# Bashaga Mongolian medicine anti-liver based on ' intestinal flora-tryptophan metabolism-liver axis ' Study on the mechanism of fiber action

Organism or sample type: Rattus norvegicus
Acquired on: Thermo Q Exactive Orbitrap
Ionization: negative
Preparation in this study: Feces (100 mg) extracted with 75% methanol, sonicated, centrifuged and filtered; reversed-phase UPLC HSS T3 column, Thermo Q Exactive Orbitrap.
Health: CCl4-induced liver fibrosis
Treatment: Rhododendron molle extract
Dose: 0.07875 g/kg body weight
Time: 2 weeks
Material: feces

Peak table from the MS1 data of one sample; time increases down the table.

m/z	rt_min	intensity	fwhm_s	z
525.320	8.84	1.7e5	11	-
455.241	8.84	1.5e5	15	1
626.471	8.84	6.8e4	26	-
209.918	8.84	6.6e4	35	-
414.127	8.84	6.4e4	15	-
305.176	8.84	6.4e4	15	-
517.359	8.84	4.8e4	11	-
116.923	8.84	4.4e4	20	-
425.258	8.84	4.4e4	15	-
470.312	8.88	2.6e5	9	-
507.317	8.88	1.9e5	11	-
443.293	8.88	1.4e5	9	-
605.406	8.88	9.9e4	9	-
384.161	8.88	9.6e4	30	-
453.322	8.88	9.2e4	9	-
467.240	8.88	7.6e4	11	-
532.181	8.88	6.8e4	11	-
471.380	8.91	1.6e5	11	-
163.896	8.91	1.0e5	33	-
312.254	8.91	9.4e4	11	-
491.322	8.91	9.2e4	11	-
667.421	8.91	6.9e4	17	-
267.928	8.91	3.6e4	26	-
174.863	8.91	3.4e4	17	-
450.299	8.95	5.3e5	9	1
431.317	8.95	5.1e5	11	1
433.296	8.95	4.5e5	9	1
398.327	8.95	2.3e5	9	-
554.318	8.95	2.3e5	11	-
500.267	8.95	1.7e5	7	-
532.204	8.95	1.5e5	9	-
343.231	8.95	1.2e5	17	-
493.353	8.95	1.2e5	13	-
488.314	8.95	8.2e4	13	-
478.294	8.95	7.2e4	9	-
407.281	8.95	6.9e4	15	-
319.228	8.95	6.4e4	9	-
605.313	8.95	5.6e4	9	-
541.317	8.95	5.3e4	15	-
579.426	8.95	4.2e4	26	-
315.254	8.95	3.9e4	19	-
490.361	8.95	3.3e4	11	-
327.127	8.95	3.1e4	15	-
381.175	8.95	3.1e4	11	-
115.924	8.95	3.0e4	22	-
739.411	8.99	2.8e5	9	1
476.278	8.99	2.3e5	15	1
146.922	8.99	1.2e5	143	-
457.297	8.99	9.0e4	24	-
371.244	8.99	8.6e4	9	-
495.277	8.99	7.9e4	15	-
191.107	8.99	4.6e4	52	-
116.931	8.99	4.4e4	30	-
527.338	8.99	3.9e4	17	-
188.932	8.99	3.7e4	35	-
535.364	8.99	2.8e4	26	-
404.280	9.02	2.5e5	9	1
395.153	9.02	1.6e5	11	-
469.332	9.02	1.1e5	6	-
517.057	9.02	7.7e4	13	-
443.317	9.02	7.3e4	15	-
234.819	9.02	7.1e4	35	-
515.060	9.02	6.2e4	13	-
456.069	9.02	5.9e4	17	-
458.067	9.02	5.5e4	6	-
325.199	9.02	5.4e4	11	-
463.379	9.06	3.3e5	19	1
412.343	9.06	3.1e5	11	-
430.300	9.06	1.5e5	9	-
488.374	9.06	1.3e5	9	-
347.259	9.06	1.1e5	22	-
496.375	9.06	1.1e5	9	-
405.177	9.06	7.7e4	13	-
580.361	9.06	7.3e4	13	-
410.252	9.06	6.7e4	9	-
429.301	9.06	5.8e4	11	-
363.221	9.06	5.2e4	15	-
526.375	9.06	5.1e4	19	-
222.840	9.06	3.6e4	17	-
420.155	9.09	4.3e5	6	-
419.161	9.09	2.8e5	6	-
499.109	9.09	2.3e5	9	-
429.217	9.09	1.3e5	11	-
521.294	9.09	1.2e5	15	1
469.172	9.09	9.7e4	6	-
473.364	9.09	9.3e4	15	-
464.180	9.09	9.3e4	19	-
442.166	9.09	9.0e4	6	-
179.841	9.09	7.7e4	11	-
442.190	9.09	6.1e4	15	-
327.254	9.09	5.9e4	9	-
509.384	9.09	5.5e4	34	-
547.114	9.09	5.3e4	19	-
541.355	9.09	5.0e4	13	-
521.221	9.13	5.4e5	9	-
494.190	9.13	5.0e5	9	-
298.239	9.13	3.7e5	11	-
153.868	9.13	2.0e5	117	-
118.898	9.13	2.0e5	11	-
350.125	9.13	1.5e5	13	-
